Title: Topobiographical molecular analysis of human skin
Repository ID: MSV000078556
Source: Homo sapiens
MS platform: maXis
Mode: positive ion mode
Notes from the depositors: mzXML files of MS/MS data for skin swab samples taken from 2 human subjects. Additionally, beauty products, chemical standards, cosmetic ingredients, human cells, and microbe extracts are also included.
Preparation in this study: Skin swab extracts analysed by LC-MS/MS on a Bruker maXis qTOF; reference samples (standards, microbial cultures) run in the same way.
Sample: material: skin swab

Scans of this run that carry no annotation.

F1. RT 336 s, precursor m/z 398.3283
very strong (> 50 %) | 398.325
medium (5–20 %) | 193.194	339.252	340.259
weak (≤ 5 %) | 105.067	129.075	155.013	183.146	193.121	195.126	241.143	264.242	347.232	364.244

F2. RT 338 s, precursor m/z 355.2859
very strong (> 50 %) | 191.106
strong (20–50 %) | 355.283
medium (5–20 %) | 107.047	135.080	137.094	161.095	245.224	263.234	337.268
weak (≤ 5 %) | 109.100	137.133	151.146	246.235	338.269

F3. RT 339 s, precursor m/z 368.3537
very strong (> 50 %) | 368.350
medium (5–20 %) | 366.135
weak (≤ 5 %) | 96.087	118.087	120.104	133.101	139.073	144.138	161.132	169.066	205.184	223.129	277.217	359.739

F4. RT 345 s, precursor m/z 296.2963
very strong (> 50 %) | 296.293
strong (20–50 %) | 257.249
medium (5–20 %) | 95.051	103.073	123.118	163.076	216.962	237.183	239.232	258.249	265.145	272.950	275.258	279.246

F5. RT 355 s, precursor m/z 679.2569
very strong (> 50 %) | 337.104	365.134
strong (20–50 %) | 338.106	366.137
medium (5–20 %) | 138.081	163.071	227.135	313.132	337.201	341.249	357.201	363.792	677.350	677.413

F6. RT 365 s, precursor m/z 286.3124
very strong (> 50 %) | 284.330
strong (20–50 %) | 286.308
weak (≤ 5 %) | 103.073	125.094	126.099	127.081	145.120	163.144	191.167	200.171	201.132	222.087	240.239	269.275

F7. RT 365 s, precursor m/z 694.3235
very strong (> 50 %) | 580.211
strong (20–50 %) | 105.032	353.180	355.178	581.210
medium (5–20 %) | 149.003	163.073	253.012	278.020	316.015	335.159	349.163	354.172	365.134

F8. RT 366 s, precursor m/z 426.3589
very strong (> 50 %) | 426.357
medium (5–20 %) | 322.305
weak (≤ 5 %) | 93.065	105.030	105.067	111.083	113.095	143.105	211.170	289.169	301.157	338.195	367.280	411.756

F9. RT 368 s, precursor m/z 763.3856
very strong (> 50 %) | 421.231
medium (5–20 %) | 178.999	221.053	321.145	365.133	422.235	423.242
weak (≤ 5 %) | 146.979	203.042	265.086	366.139	419.229	425.116	437.076

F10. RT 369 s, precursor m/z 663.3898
very strong (> 50 %) | 365.134
strong (20–50 %) | 366.136
medium (5–20 %) | 105.032	106.039	124.080	135.117	283.263	364.255	367.137	380.696	390.318	487.334	655.424	661.417

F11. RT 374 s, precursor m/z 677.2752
very strong (> 50 %) | 365.134
strong (20–50 %) | 366.137
medium (5–20 %) | 337.103	367.138	675.331
weak (≤ 5 %) | 146.092	164.075	221.136	255.237	272.856	297.240	333.180	337.213	638.318

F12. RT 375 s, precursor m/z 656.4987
very strong (> 50 %) | 656.492
strong (20–50 %) | 215.165
medium (5–20 %) | 157.117	158.126	177.106	221.131	255.234	273.205	281.258	287.147	421.659	471.252	541.342	640.467
